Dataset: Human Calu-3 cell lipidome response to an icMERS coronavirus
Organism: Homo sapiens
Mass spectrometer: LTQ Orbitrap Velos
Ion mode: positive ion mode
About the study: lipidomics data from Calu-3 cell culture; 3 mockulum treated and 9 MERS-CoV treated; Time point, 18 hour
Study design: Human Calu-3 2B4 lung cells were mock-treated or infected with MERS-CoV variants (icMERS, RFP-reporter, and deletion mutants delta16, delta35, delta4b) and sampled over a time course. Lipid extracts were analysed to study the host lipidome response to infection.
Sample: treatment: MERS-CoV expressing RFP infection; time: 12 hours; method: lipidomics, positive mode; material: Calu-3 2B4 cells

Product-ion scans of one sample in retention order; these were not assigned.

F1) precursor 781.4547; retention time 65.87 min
very strong: m/z 407.4071
strong: m/z 389.4409
medium: m/z 764.5007 / 763.6592 / 656.7064 / 340.0209
weak: m/z 762.5396 / 738.6753 / 737.7394 / 722.6514 / 721.5570 / 657.7328 / 420.3839 / 405.7540 / 393.4501 / 392.3766 / 305.3367 / 291.3516

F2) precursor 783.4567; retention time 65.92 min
very strong: m/z 724.5283 / 409.4568 / 408.4286 / 407.3940
strong: m/z 766.5001 / 765.6566 / 723.5498 / 391.4553 / 390.4665 / 389.4805 / 340.0143
medium: m/z 764.5560 / 600.5983 / 599.7180 / 342.0731 / 341.0998 / 184.0280
weak: m/z 547.7515

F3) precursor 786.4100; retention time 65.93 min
very strong: m/z 448.4534 / 392.3182 / 184.0122
strong: m/z 768.7689 / 474.4211 / 420.3490 / 395.4236
medium: m/z 767.9282 / 645.7247 / 476.4828 / 367.3688 / 364.3043 / 339.3290
weak: m/z 726.6862 / 423.5002 / 409.5007 / 390.4568 / 294.3517

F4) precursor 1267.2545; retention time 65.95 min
very strong: m/z 1251.1088 / 1250.1576 / 1179.7803 / 1179.0570 / 744.7107
strong: m/z 1256.4825 / 1233.4174 / 1219.4229 / 1217.2811 / 1180.8792 / 1160.2095 / 1129.1238 / 1041.2996 / 1028.0339 / 854.8167 / 667.8022 / 661.5829 / 609.8239

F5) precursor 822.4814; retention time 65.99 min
very strong: m/z 763.5835 / 183.9630
strong: m/z 804.7700 / 779.6443
medium: m/z 803.8921 / 724.6238 / 698.8342 / 681.5977 / 639.6371 / 521.4404 / 462.3817
weak: m/z 805.7197 / 794.8472 / 699.7648 / 605.6473 / 549.5547 / 548.5266 / 536.5123

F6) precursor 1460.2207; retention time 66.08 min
very strong: m/z 1426.1481 / 1412.2167 / 1338.0529 / 1324.0714
strong: m/z 1428.1249 / 1425.4479 / 1411.6044 / 1372.8643 / 1354.1742 / 1323.1171 / 1263.9902 / 1236.1591 / 1235.0123 / 885.5688 / 872.3885 / 868.5604 / 867.4381 / 857.4401

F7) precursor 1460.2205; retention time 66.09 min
very strong: m/z 1425.2478 / 1411.1897 / 1337.1649 / 1323.0914 / 885.4561 / 871.5029 / 867.5070
strong: m/z 1427.0054 / 1372.0337 / 1336.1176 / 1322.1719 / 1263.0801 / 1248.9780 / 1235.0706 / 899.6373 / 857.5966 / 853.4845 / 575.5870

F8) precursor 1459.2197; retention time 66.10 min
very strong: m/z 1424.0603 / 1410.0112 / 1336.1475 / 1322.0693
strong: m/z 1426.0371 / 1352.1470 / 1335.5020 / 1248.0133 / 1234.0752
medium: m/z 1442.1381 / 1370.9977 / 1351.4784 / 1321.1526 / 1262.1388 / 1246.9811 / 1159.9823 / 885.4781 / 871.4830

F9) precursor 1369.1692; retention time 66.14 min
very strong: m/z 1337.2020
strong: m/z 1336.5018 / 1249.1328
medium: m/z 1353.2246
weak: m/z 1352.5546 / 1338.0662 / 1263.1860 / 1248.2681 / 1175.1184 / 1161.1509

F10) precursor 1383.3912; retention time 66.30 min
very strong: m/z 1335.3921 / 429.0684
strong: m/z 1349.2479 / 1334.6594 / 503.2289 / 430.1753 / 356.1031 / 355.1809 / 340.9744
medium: m/z 1348.0179 / 1336.1425 / 1333.7437 / 1319.2668 / 1296.0139 / 505.2231 / 431.1737 / 369.2641 / 281.0508

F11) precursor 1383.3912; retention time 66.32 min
very strong: m/z 1334.2811 / 1333.4235 / 429.1578 / 355.0639
strong: m/z 1348.2479 / 503.1215 / 430.0992 / 356.1229 / 341.0827
medium: m/z 1347.3066 / 1318.2073 / 1294.9784 / 577.3297 / 504.1828 / 446.1325 / 445.0812 / 342.0266 / 325.0254

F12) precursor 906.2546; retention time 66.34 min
very strong: m/z 355.0695 / 341.0175 / 281.0509 / 221.0842
strong: m/z 429.0881 / 415.0364 / 400.9840 / 359.0282 / 299.0612 / 285.0095 / 266.9988 / 239.0949 / 225.0426 / 207.0321 / 184.0731 / 149.0448 / 147.0655
medium: m/z 344.9759

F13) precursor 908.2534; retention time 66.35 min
very strong: m/z 357.0669 / 355.0692 / 341.0172 / 281.0506 / 221.0841 / 149.0446
strong: m/z 429.0880 / 361.0255 / 360.0283 / 359.0277 / 356.0699 / 343.0150 / 342.0178 / 299.0609 / 285.0091 / 225.0424 / 184.0729 / 147.0654

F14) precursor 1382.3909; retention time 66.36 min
very strong: m/z 1333.3175 / 429.1772 / 355.0909
strong: m/z 1347.5094 / 1332.3610 / 503.1458 / 341.0333
medium: m/z 1346.7316 / 1330.7405 / 1317.1591 / 1293.8448 / 1095.1846 / 577.2128 / 445.2231 / 371.1837 / 327.0300 / 325.0169 / 281.0794

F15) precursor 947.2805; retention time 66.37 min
very strong: m/z 929.9755 / 928.9654 / 865.7334
strong: m/z 937.7885 / 911.0351 / 894.2928 / 888.9140 / 887.8463 / 884.0949 / 869.8594 / 867.8345 / 864.8367 / 757.7418 / 729.9345 / 641.2404 / 527.3953 / 457.4375 / 348.2981

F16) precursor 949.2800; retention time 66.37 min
very strong: m/z 932.7610 / 931.9285 / 930.9434 / 866.7974 / 864.8925
strong: m/z 938.7274 / 906.7291 / 893.9466 / 888.6353 / 868.3590 / 867.6507 / 861.9675 / 845.1964 / 807.7008 / 787.3006 / 713.4871 / 378.9904 / 322.3852

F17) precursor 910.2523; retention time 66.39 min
very strong: m/z 361.0258 / 357.0673 / 356.0699 / 355.0695 / 343.0152 / 341.0172 / 221.0841 / 149.0447
strong: m/z 431.0867 / 359.0309 / 358.0665 / 342.0177 / 283.0476 / 281.0507 / 225.0427 / 223.0804 / 222.0846 / 147.0655

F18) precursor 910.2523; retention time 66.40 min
very strong: m/z 432.0685 / 431.0666 / 430.0870 / 357.0507
strong: m/z 433.0685 / 429.0983 / 358.0595 / 356.0509 / 355.0483 / 342.9828 / 340.9988
medium: m/z 893.1129 / 359.0235 / 344.0107 / 341.9984 / 282.9802 / 282.0062 / 281.0146

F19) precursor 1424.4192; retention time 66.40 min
very strong: m/z 274.9685
strong: m/z 603.5352 / 576.5076 / 575.5019 / 549.4883 / 256.9585
medium: m/z 1141.3789 / 1057.6913 / 904.8408 / 640.6824 / 635.6136 / 577.5208 / 534.9133 / 518.8289 / 408.2698 / 285.3343 / 284.0720 / 277.8367

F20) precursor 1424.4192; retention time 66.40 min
very strong: m/z 877.5713 / 850.5227 / 849.4858 / 823.5189
strong: m/z 876.6704 / 851.5234 / 603.7214 / 577.7104 / 576.6683 / 575.5791 / 549.6962
medium: m/z 878.6704 / 875.6071 / 831.5476 / 824.5630 / 822.6346 / 805.4144 / 601.6345

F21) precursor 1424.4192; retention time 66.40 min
very strong: m/z 849.4838
strong: m/z 875.5667 / 850.5530 / 823.5143 / 575.5517
medium: m/z 877.6166 / 876.5942 / 821.6566 / 601.7229 / 576.6725 / 549.6177
weak: m/z 878.6726 / 847.5491 / 832.5997 / 831.5291 / 824.6051 / 603.7078 / 547.6482

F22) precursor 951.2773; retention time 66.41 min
very strong: m/z 933.8574 / 865.9625
strong: m/z 936.8738 / 936.1705 / 932.8600 / 929.8810 / 922.7084 / 904.9180 / 893.7583 / 891.4791 / 866.7604 / 863.9637 / 862.8842 / 729.0089 / 707.4481 / 600.6183 / 355.1336 / 246.0716

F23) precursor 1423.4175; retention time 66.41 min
very strong: m/z 849.5446
strong: m/z 875.5774 / 575.5944
medium: m/z 877.5360 / 876.5914 / 848.6866 / 847.5295 / 831.6475 / 823.5358 / 821.4788 / 601.6034 / 549.6456 / 547.6168
weak: m/z 1335.1731 / 850.4679 / 822.8046 / 603.7612 / 574.5997

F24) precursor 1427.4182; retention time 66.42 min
very strong: m/z 878.5540 / 877.5889 / 852.6332 / 851.5416 / 850.5103 / 849.5203 / 824.5803 / 823.5504
strong: m/z 879.6763 / 825.6959 / 603.6090 / 578.5713 / 577.5899 / 576.7227 / 575.5735 / 550.6292 / 549.6248
medium: m/z 604.7722

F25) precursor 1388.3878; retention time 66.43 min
very strong: m/z 1374.2522 / 1304.9659 / 1279.5232 / 1186.9313 / 992.4516 / 979.2847 / 743.9720 / 580.8727 / 528.7877 / 432.8292 / 348.4196 / 330.2023 / 328.2171 / 258.8403 / 228.8961 / 184.9684 / 176.8601 / 91.0431

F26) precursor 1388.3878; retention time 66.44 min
very strong: m/z 1353.3951 / 1339.4949 / 1338.7598
strong: m/z 1337.5892 / 506.2201 / 431.1388 / 430.1115 / 429.1908 / 357.0793 / 356.1314 / 355.0509

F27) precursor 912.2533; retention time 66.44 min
very strong: m/z 361.0264 / 359.0636 / 358.0677 / 357.0674 / 356.0701 / 345.0127 / 344.0156 / 343.0151 / 283.0482 / 223.0808 / 221.0842 / 149.0447
strong: m/z 355.0695 / 342.0176 / 341.0169 / 281.0508 / 225.0427 / 222.0845

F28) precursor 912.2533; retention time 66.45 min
very strong: m/z 433.1297 / 432.1374 / 431.1396 / 357.0964
strong: m/z 435.1062 / 434.1075 / 430.1449 / 429.1265 / 359.0925 / 358.0909 / 356.1021 / 355.0815 / 345.0476 / 344.0569 / 343.0452
medium: m/z 895.0847 / 341.0332 / 283.0516

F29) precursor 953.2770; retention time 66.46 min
very strong: m/z 237.0788
strong: m/z 306.0072 / 238.0785
medium: m/z 773.5408 / 758.4204 / 686.8586 / 672.9451 / 667.6108 / 569.4257 / 500.5441 / 378.6842 / 300.2599 / 120.0893 / 119.9320

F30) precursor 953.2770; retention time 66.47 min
very strong: m/z 904.3152
strong: m/z 936.0934 / 935.0966 / 894.8155 / 893.7637 / 893.0870 / 867.8701 / 865.0982 / 574.6295 / 548.5538
medium: m/z 936.9789 / 918.0159 / 903.2676 / 868.8936 / 647.9099 / 575.6152 / 479.5536 / 237.0254

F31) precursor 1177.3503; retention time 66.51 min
very strong: m/z 237.0790
strong: m/z 239.0752 / 238.0797
medium: m/z 311.0981 / 223.0634 / 207.0691 / 163.0603
weak: m/z 1115.2194 / 802.1661 / 676.3874 / 355.0646 / 313.0952 / 281.0492 / 240.0771 / 225.0432 / 224.0641 / 219.8999 / 149.0456

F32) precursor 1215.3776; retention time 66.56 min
very strong: m/z 1188.4771 / 1179.5251 / 1162.5507 / 1155.9077 / 1128.0281 / 953.0288 / 877.5023 / 627.6990 / 607.5815 / 589.4228 / 584.5220 / 351.1839
strong: m/z 1127.3090 / 1030.9257 / 879.7587 / 629.4877 / 608.1842 / 459.3841

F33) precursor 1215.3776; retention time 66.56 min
very strong: m/z 1215.3757
strong: m/z 1198.0964
medium: m/z 1197.2174 / 1177.6310 / 1158.1189 / 1155.1139 / 1116.1271 / 1087.0337 / 902.8442 / 876.6324 / 688.7599 / 631.8525 / 627.5232 / 612.7607 / 608.7799 / 607.5973 / 599.5978 / 465.4414

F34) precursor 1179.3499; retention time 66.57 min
very strong: m/z 237.0788
strong: m/z 239.0755 / 238.0793
medium: m/z 311.0980 / 240.0768 / 223.0619 / 207.0677 / 163.0598
weak: m/z 711.5321 / 551.7717 / 508.4548 / 353.9645 / 313.0946 / 312.0994 / 302.7182 / 281.0537 / 208.0692 / 131.8447

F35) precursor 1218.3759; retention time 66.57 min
very strong: m/z 1200.2817 / 1182.3025 / 1130.8832 / 747.7086
strong: m/z 1201.1804 / 1195.6980 / 1188.4579 / 1175.0264 / 1158.6678 / 1157.8829 / 1088.3279 / 948.1302 / 662.6527 / 633.5392 / 609.2382 / 582.5205 / 530.8711 / 296.9250

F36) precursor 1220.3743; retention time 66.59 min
very strong: m/z 1132.9758 / 1131.9784 / 998.0417 / 637.6734
strong: m/z 1205.6144 / 1202.1710 / 1184.2113 / 1177.3086 / 1161.2007 / 1139.6831 / 1057.9374 / 925.7963 / 880.4265 / 864.8493 / 681.7320 / 611.8132 / 429.4214 / 357.4207

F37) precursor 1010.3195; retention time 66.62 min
very strong: m/z 237.0443
strong: m/z 238.0313
medium: m/z 682.2661 / 608.2482 / 459.2018 / 446.2330 / 445.2334 / 429.1274 / 385.1917 / 372.1286 / 371.1428 / 356.1019 / 355.1395 / 312.2045 / 311.0905 / 281.0445
weak: m/z 430.2261 / 207.0633

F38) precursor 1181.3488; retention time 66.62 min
very strong: m/z 1132.2833
strong: m/z 1131.3698

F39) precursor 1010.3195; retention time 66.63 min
very strong: m/z 236.9905
strong: m/z 311.0548
medium: m/z 681.2825 / 607.1731 / 533.0988 / 459.1587 / 445.0792 / 429.0263 / 385.0638 / 371.0622 / 355.0405 / 341.0234 / 281.0502
weak: m/z 829.2704 / 755.1644 / 519.2192 / 266.9216 / 206.9783

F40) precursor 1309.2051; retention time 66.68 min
very strong: m/z 1275.9989
strong: m/z 1188.1060
medium: m/z 1292.1674 / 1114.1306 / 1100.0443
weak: m/z 1291.2419 / 1276.7346 / 1202.2152 / 1187.2626 / 1113.3224 / 1026.0486

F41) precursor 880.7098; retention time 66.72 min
very strong: m/z 821.7388 / 820.7587 / 183.9947
medium: m/z 819.7662 / 739.7759
weak: m/z 862.9078 / 793.0407 / 792.0352 / 697.7676 / 696.7541 / 675.8270 / 674.7952 / 623.6366 / 594.4694 / 184.8300

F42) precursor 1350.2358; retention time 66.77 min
very strong: m/z 1335.1587 / 1333.2067 / 1291.5957 / 1263.1451 / 717.6862
strong: m/z 1334.2098 / 1328.6736 / 1261.2753 / 1208.4650 / 1189.0413 / 1175.0901 / 1162.2560 / 1161.1792 / 1146.0016 / 1035.8898 / 982.0613 / 979.0162 / 894.8160

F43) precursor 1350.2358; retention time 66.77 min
very strong: m/z 1333.5399 / 1332.4290 / 1331.6628 / 1291.6820 / 1290.4971 / 1262.2607 / 1188.1298 / 1160.9913
strong: m/z 1268.4958 / 1261.1891 / 1208.3885 / 1203.1333 / 1114.3993 / 1100.4778 / 1077.1202 / 1051.4041 / 878.0239 / 601.6522

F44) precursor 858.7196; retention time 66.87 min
very strong: m/z 183.9728
strong: m/z 184.9506
medium: m/z 840.8616 / 575.5788 / 185.9648
weak: m/z 839.9119 / 815.7297 / 799.6511 / 798.9135 / 675.7737 / 602.5006 / 601.5731 / 599.6087 / 594.5808 / 593.6716 / 576.5535 / 281.1966

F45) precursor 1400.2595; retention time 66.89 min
very strong: m/z 1294.0248 / 1278.1985 / 1190.1755
strong: m/z 1352.2583 / 1277.3199 / 1264.2109 / 1189.3059
medium: m/z 1384.1868 / 1368.2012 / 1366.2482 / 1351.5380 / 1292.4899 / 1276.1437 / 1188.2432 / 1176.0864 / 1116.1632 / 1102.1429 / 1101.2429

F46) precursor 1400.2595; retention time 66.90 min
very strong: m/z 1292.9882 / 1277.0231
strong: m/z 1351.0649 / 1189.1249
medium: m/z 1367.1813 / 1365.2273 / 1277.7258 / 1275.6283 / 1263.2043 / 1262.3212 / 1188.1647 / 1175.1956 / 1101.1277 / 851.5546 / 823.5624
weak: m/z 1291.3586 / 1187.0144 / 1115.2391

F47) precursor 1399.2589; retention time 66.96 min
very strong: m/z 1292.1853 / 1276.1869
strong: m/z 1350.2021 / 1275.2788 / 1262.1559 / 1188.1600
medium: m/z 1366.2507 / 1364.2067 / 1310.9282 / 1291.1813 / 1187.2080 / 1174.1740 / 1114.1422 / 1100.1454
weak: m/z 1276.8615 / 1261.3068 / 1113.2083 / 1099.2477

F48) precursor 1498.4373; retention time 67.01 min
very strong: m/z 897.5043
strong: m/z 1218.6417 / 900.6105 / 898.4689 / 895.6021 / 879.4921 / 877.5175
medium: m/z 1244.6040 / 1243.8048 / 923.3945 / 910.5829 / 905.4049 / 904.5435 / 896.4586 / 880.4563 / 799.4238 / 630.6360 / 617.4160

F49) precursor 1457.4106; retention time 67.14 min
very strong: m/z 1423.4438 / 1409.4626 / 1335.2983
strong: m/z 1408.7396 / 1407.9598 / 1351.2329 / 1334.6405 / 1321.0719 / 1261.3020 / 1247.0692 / 504.1137 / 503.2807 / 431.1544 / 430.2214 / 429.1427 / 357.0734 / 355.0880
medium: m/z 341.1235

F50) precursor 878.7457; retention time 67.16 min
very strong: m/z 819.7088 / 603.6169 / 579.5442
medium: m/z 861.6788
weak: m/z 860.5463 / 820.7404 / 749.5889 / 731.7989 / 695.7401 / 673.7877 / 604.5740 / 467.3962 / 184.0410

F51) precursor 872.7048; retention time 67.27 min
very strong: m/z 183.9642
medium: m/z 855.6029 / 854.8477 / 853.9186 / 813.6432 / 687.6830
weak: m/z 837.1721 / 814.7762 / 812.9024 / 811.9036 / 771.6744 / 689.6954 / 615.6373 / 608.5978 / 590.5483 / 504.3329 / 184.8234

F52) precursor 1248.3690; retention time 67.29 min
very strong: m/z 237.0788
strong: m/z 238.0795
medium: m/z 311.0963 / 223.0632 / 207.0685 / 163.0607
weak: m/z 1245.7195 / 1001.6909 / 747.7651 / 595.3732 / 533.4583 / 281.0487 / 225.0424 / 221.0839 / 160.0682 / 152.1928 / 149.8369 / 118.1121

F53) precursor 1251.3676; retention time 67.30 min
very strong: m/z 237.0789
strong: m/z 239.0753 / 238.0797
medium: m/z 311.0977 / 223.0629 / 207.0689 / 149.0439
weak: m/z 1226.5034 / 1024.0114 / 979.8691 / 683.8682 / 599.0334 / 453.7155 / 312.0941 / 240.0770 / 225.0498 / 221.0812 / 163.0603

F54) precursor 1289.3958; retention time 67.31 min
very strong: m/z 1272.2534 / 1264.3054 / 1233.5732 / 883.2787 / 751.5032 / 686.5128
strong: m/z 1234.8892 / 1230.4785 / 1205.7999 / 1192.1765 / 1051.1965 / 944.0369
medium: m/z 887.7336

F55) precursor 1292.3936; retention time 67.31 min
very strong: m/z 1259.6887 / 1251.4253 / 1250.6014 / 1232.2142 / 1180.9368 / 986.6002 / 655.5684 / 653.7453
strong: m/z 1274.4939 / 1255.6903 / 1239.9417 / 1233.5977 / 1161.1914 / 877.8375 / 863.2822 / 709.7042 / 685.6951 / 644.6960

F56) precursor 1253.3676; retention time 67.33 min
very strong: m/z 237.0792
strong: m/z 239.0757 / 238.0797
medium: m/z 311.0986 / 240.0759 / 223.0641 / 207.0683 / 163.0598
weak: m/z 1134.8655 / 868.5371 / 659.6950 / 313.0965 / 282.0527 / 281.0526 / 225.0426 / 221.0840 / 193.2097 / 149.0444

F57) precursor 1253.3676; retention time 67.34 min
very strong: m/z 1204.2797
medium: m/z 1203.1024
weak: m/z 1190.0823 / 982.3238 / 981.4291 / 980.4609

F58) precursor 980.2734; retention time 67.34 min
very strong: m/z 359.0283 / 355.0695 / 341.0175 / 299.0612 / 281.0509 / 221.0842 / 149.0447
strong: m/z 429.0881 / 415.0364 / 400.9843 / 285.0095 / 266.9989 / 239.0948 / 225.0426 / 207.0322 / 147.0655
medium: m/z 344.9760 / 326.9652

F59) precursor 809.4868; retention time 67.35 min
very strong: m/z 435.4789 / 417.4720
strong: m/z 340.0298
medium: m/z 792.5451 / 791.8154
weak: m/z 790.8679 / 750.7178 / 749.6778 / 684.7285 / 434.3055 / 321.3185 / 305.3135 / 291.3541 / 277.2609 / 263.2378

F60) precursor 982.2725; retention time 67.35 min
very strong: m/z 355.0694 / 341.0172 / 281.0507 / 221.0841 / 149.0447
strong: m/z 415.0358 / 359.0281 / 357.0676 / 356.0699 / 343.0157 / 342.0176 / 299.0608 / 283.0475 / 282.0512 / 239.0947 / 225.0427 / 207.0320 / 147.0654
